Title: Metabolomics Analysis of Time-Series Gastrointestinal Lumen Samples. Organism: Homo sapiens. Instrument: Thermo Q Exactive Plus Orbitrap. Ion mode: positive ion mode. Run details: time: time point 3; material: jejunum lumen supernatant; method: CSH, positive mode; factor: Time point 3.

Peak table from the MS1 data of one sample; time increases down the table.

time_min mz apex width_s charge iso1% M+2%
7.52 214.1168 1.8e5 4 - - -
7.53 196.1799 1.7e5 17 - - -
7.55 656.5979 1.4e5 4 1 67 -
7.55 215.1058 1.0e5 4 - - -
7.56 850.6774 2.9e5 6 1 65 -
7.56 828.6951 1.1e5 3 1 39 -
7.56 124.0874 1.0e5 5 - - -
7.58 198.1775 2.9e5 22 - - -
7.58 264.9294 1.1e5 3 - - -
7.58 214.0297 4.5e5 4 - - -
7.58 196.1598 1.7e5 20 - - -
7.58 197.1683 1.2e5 22 - - -
7.60 832.2441 4.7e5 5 1 72 74
7.61 860.2537 1.0e5 2 - - -
7.61 158.0198 1.2e5 4 - - -
7.61 291.2441 1.1e5 4 - - -
7.61 140.9978 1.0e5 8 - - -
7.62 576.5373 1.1e5 3 1 44 -
7.63 619.5299 7.1e5 5 1 43 -
7.63 635.5032 1.5e5 4 - - -
7.64 214.1485 6.8e5 10 - - -
7.64 614.5738 1.0e5 4 - - -
7.65 702.8658 1.1e5 2 - - -
7.67 125.1078 5.2e5 105 - - -
7.67 215.1056 1.2e5 4 - - -
7.67 243.9425 1.1e5 2 - - -
7.68 214.1452 5.5e5 2 - - -
7.68 158.0353 1.2e5 5 - - -
7.69 234.1161 1.0e5 3 - - -
7.70 352.2472 1.1e5 8 - - -
7.71 214.1096 3.7e5 12 - - -
7.71 214.1502 6.0e5 3 - - -
7.71 142.0043 4.1e5 13 - - -
7.71 214.1170 1.5e5 14 - - -
7.72 676.8665 1.4e5 26 - - -
7.72 385.3804 1.3e5 4 - - -
7.73 648.6316 5.2e5 5 - - -
7.73 671.6172 4.6e5 5 1 28 -
7.73 630.6210 1.9e5 4 1 29 -
7.74 130.1618 1.7e5 8 - - -
7.74 210.0592 1.4e5 19 - - -
7.74 158.0196 1.3e5 3 - - -
7.74 214.0303 5.5e5 3 - - -
7.75 196.1809 1.9e5 14 - - -
7.75 198.1968 1.5e5 6 - - -
7.76 649.6349 2.6e5 5 - - -
7.76 198.9576 1.1e5 4 - - -
7.77 159.0271 1.3e5 5 - - -
7.77 422.3280 1.1e5 5 - - -
7.78 604.6048 2.0e5 4 1 47 -
7.78 214.0678 1.9e5 15 - - -
7.78 660.5719 1.0e5 4 - - -
7.78 135.1021 6.1e5 38 - - -
7.78 723.7358 1.1e5 2 - - -
7.79 622.6160 7.1e5 5 1 42 -
7.80 218.1524 1.3e5 2 - - -
7.80 140.9979 1.1e5 11 - - -
7.80 955.7620 1.1e5 3 1 38 -
7.81 214.0330 7.1e5 35 - - -
7.81 214.1129 1.9e5 15 - - -
7.81 196.1191 1.1e5 11 - - -
7.81 196.1621 1.3e5 4 - - -
7.83 144.1752 1.7e5 53 - - -
7.84 196.1599 1.7e5 5 - - -
7.84 641.5634 1.1e5 3 - - -
7.84 214.1501 6.0e5 7 - - -
7.84 614.5532 4.3e5 5 - - -
7.84 642.5853 4.1e5 6 1 50 -
7.84 684.6317 2.4e5 5 1 62 -
7.85 635.4827 3.0e5 5 1 46 -
7.85 615.5564 2.8e5 4 - - -
7.85 1010.7907 1.5e5 3 - - -
7.85 159.0272 1.4e5 8 - - -
7.85 125.9867 1.4e5 5 - - -
7.85 385.3804 1.1e5 4 - - -
7.86 648.6314 2.2e5 5 - - -
7.86 1009.7863 1.5e5 4 - - -
7.86 774.2749 1.4e5 4 1 74 -
7.86 679.5658 1.3e5 4 - - -
7.86 698.6469 1.3e5 5 - - -
7.87 498.9029 2.1e5 6 - - -
7.88 671.6170 2.3e5 4 - - -
7.88 294.2441 1.5e5 5 - - -
7.88 772.2764 2.3e5 4 1 72 -
7.88 214.0646 1.8e5 3 - - -
7.88 284.9113 1.1e5 5 - - -
7.88 602.8619 1.1e5 6 - - -
7.88 141.1392 1.1e5 6 - - -
7.91 215.1058 1.3e5 20 - - -
7.91 172.1339 1.0e5 4 - - -
7.91 144.1389 1.0e5 3 - - -
7.92 214.1095 2.6e5 12 - - -
7.93 769.4531 2.0e5 4 1 77 26
7.94 196.1199 1.0e5 9 - - -
7.94 297.2631 1.5e5 14 - - -
7.95 198.1775 2.9e5 17 - - -
7.96 198.1968 1.4e5 6 - - -
7.96 302.1418 1.1e5 6 - - -
7.97 142.0043 4.0e5 10 - - -
7.97 359.3284 1.0e5 3 - - -
7.97 836.6984 2.0e5 4 1 63 -
7.97 626.3505 1.1e5 3 - - -
7.98 158.0353 1.3e5 10 - - -
7.98 159.0272 1.1e5 10 - - -
7.99 214.0363 4.2e5 3 - - -
7.99 414.8699 1.2e5 9 - - -
7.99 391.2994 1.2e5 8 - - -
8.00 214.1469 7.6e5 17 - - -
8.00 196.1603 1.7e5 13 - - -
8.00 256.0472 9.9e4 15 - - -
8.01 227.2073 1.4e5 7 - - -
8.02 213.2284 2.2e5 2 - - -
8.03 214.1521 1.6e5 1 - - -
8.03 354.8957 1.5e5 5 - - -
8.03 158.0198 1.1e5 5 - - -
8.03 196.1189 1.0e5 2 - - -
8.04 135.1020 5.5e5 5 1 7 -
8.05 196.1811 1.8e5 13 - - -
8.05 210.0591 1.2e5 8 - - -
8.06 214.0562 1.1e5 7 - - -
8.07 214.0678 2.0e5 8 - - -
8.07 880.7243 1.3e5 5 1 83 -
8.09 214.0357 6.3e5 2 - - -
8.10 658.6136 5.5e5 5 1 46 -
8.10 636.6315 3.1e5 5 1 34 -
8.10 566.8905 1.1e5 4 - - -
8.10 490.8710 1.0e5 6 - - -
8.10 214.1130 2.3e5 7 - - -
8.11 142.0043 3.5e5 11 - - -
8.12 180.1602 1.3e5 6 - - -
8.12 933.2724 1.1e5 3 1 94 77
8.13 906.2633 4.2e5 4 1 80 58
8.13 524.8458 1.2e5 2 - - -
8.13 432.2405 1.1e5 2 - - -
8.13 236.1685 1.6e5 16 - - -
8.14 214.1095 2.7e5 25 - - -
8.14 243.9426 1.2e5 3 - - -
8.16 196.2198 1.0e5 21 - - -
8.16 856.7267 1.4e5 4 - - -
8.16 422.3279 1.3e5 7 - - -
8.16 339.3463 1.1e5 4 - - -
8.17 878.7094 5.6e5 5 1 60 -
8.17 196.1824 1.6e5 2 - - -
8.17 125.9867 1.2e5 5 - - -
8.19 214.1199 1.0e5 8 - - -
8.20 214.1448 5.0e5 4 - - -
8.22 214.1508 5.3e5 5 - - -
8.22 196.1597 1.8e5 9 - - -
8.22 198.9575 1.1e5 7 - - -
8.24 158.0199 1.3e5 9 - - -
8.25 214.0353 6.2e5 3 - - -
8.25 140.9979 1.2e5 9 - - -
8.25 310.2388 1.0e5 15 - - -
8.27 647.5611 3.0e5 5 1 42 -
8.28 214.1449 5.3e5 6 - - -
8.28 142.1595 1.0e5 3 - - -
8.29 218.1523 1.1e5 3 - - -
8.29 566.8907 1.3e5 5 - - -
8.31 196.1600 1.6e5 7 - - -
8.31 158.0353 1.1e5 3 - - -
8.35 214.1130 1.7e5 7 - - -
8.35 341.3176 1.5e5 4 - - -
8.35 181.1704 1.0e5 5 - - -
8.35 214.0644 1.3e5 6 - - -
8.35 198.1968 1.3e5 5 - - -
8.35 140.0688 1.1e5 2 - - -
8.36 158.0198 1.4e5 21 - - -
8.36 302.1417 1.1e5 3 - - -
8.38 214.0329 7.3e5 12 - - -
8.38 880.7258 1.9e5 3 1 47 -
8.38 140.9977 1.3e5 9 - - -
8.40 196.1619 1.2e5 2 - - -
8.40 624.8500 1.1e5 3 - - -
8.41 632.6360 1.3e5 4 1 39 -
8.42 650.6473 4.3e5 5 1 53 -
8.42 566.8905 9.9e4 5 - - -
8.42 846.2959 2.0e5 3 1 83 66
8.43 214.1504 5.4e5 7 - - -
8.43 196.1598 1.5e5 9 - - -
8.44 232.1151 1.0e5 133 - - -
8.46 291.2442 1.3e5 3 - - -
8.48 218.1524 1.2e5 2 - - -
8.48 214.0747 6.0e5 227 - - -
8.48 215.1058 1.1e5 7 - - -
8.48 196.2212 1.0e5 8 - - -
8.49 131.1634 7.3e5 2 - - -
8.50 214.0299 5.4e5 7 - - -
8.50 125.9867 1.3e5 3 - - -
8.51 159.0272 1.5e5 17 - - -
8.51 142.1595 1.3e5 3 - - -
8.51 913.7494 1.2e5 5 1 38 -
8.51 214.0559 1.1e5 5 - - -
8.52 885.7185 1.6e5 3 - - -
8.52 158.0971 1.1e5 2 - - -
8.52 524.8453 9.9e4 4 - - -
8.53 187.0624 3.8e5 342 - - -
8.53 480.8425 1.1e5 11 - - -
8.54 864.7295 2.1e5 5 - - -
8.57 196.1807 1.7e5 14 - - -
8.57 478.8454 1.3e5 9 - - -
